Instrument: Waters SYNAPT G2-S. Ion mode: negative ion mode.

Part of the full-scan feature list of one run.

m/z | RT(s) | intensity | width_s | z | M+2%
439.224 | 401 | 2.9e2 | 28 | - | -
465.170 | 405 | 9.3e2 | 24 | - | -
311.164 | 405 | 9.1e2 | 60 | - | -
552.238 | 405 | 8.7e2 | 37 | - | -
501.220 | 405 | 7.6e2 | 37 | - | -
385.181 | 405 | 6.2e2 | 45 | - | -
311.183 | 405 | 5.1e2 | 57 | - | -
519.309 | 409 | 9.9e2 | 28 | - | -
531.270 | 409 | 6.5e2 | 62 | - | -
469.201 | 409 | 6.0e2 | 42 | - | -
353.194 | 409 | 5.4e2 | 44 | - | -
625.346 | 413 | 9.7e2 | 28 | - | -
339.176 | 413 | 8.4e2 | 24 | - | -
211.133 | 413 | 6.9e2 | 60 | - | -
453.204 | 413 | 5.8e2 | 25 | - | -
553.250 | 413 | 5.2e2 | 28 | - | -
325.199 | 413 | 5.1e2 | 65 | - | -
493.197 | 413 | 4.3e2 | 28 | - | -
441.240 | 413 | 3.9e2 | 52 | - | -
429.242 | 413 | 3.6e2 | 33 | - | -
333.151 | 418 | 7.7e2 | 28 | - | -
402.190 | 418 | 5.1e2 | 17 | - | -
427.225 | 418 | 5.0e2 | 17 | - | -
503.275 | 418 | 4.7e2 | 45 | - | -
499.204 | 418 | 4.3e2 | 20 | - | -
453.242 | 418 | 4.2e2 | 60 | - | -
505.194 | 418 | 3.4e2 | 25 | - | -
493.234 | 421 | 8.8e2 | 37 | - | -
343.170 | 421 | 8.4e2 | 25 | - | -
499.245 | 421 | 8.3e2 | 45 | - | -
513.223 | 421 | 4.9e2 | 37 | - | -
351.214 | 421 | 4.9e2 | 60 | - | -
241.143 | 426 | 8.6e2 | 45 | - | -
497.269 | 426 | 6.6e2 | 40 | - | -
341.193 | 426 | 4.6e2 | 62 | - | -
453.171 | 426 | 4.3e2 | 25 | - | -
285.168 | 430 | 9.7e2 | 40 | - | -
549.186 | 430 | 8.9e2 | 24 | - | -
539.276 | 430 | 7.5e2 | 65 | - | -
401.194 | 430 | 5.3e2 | 20 | - | -
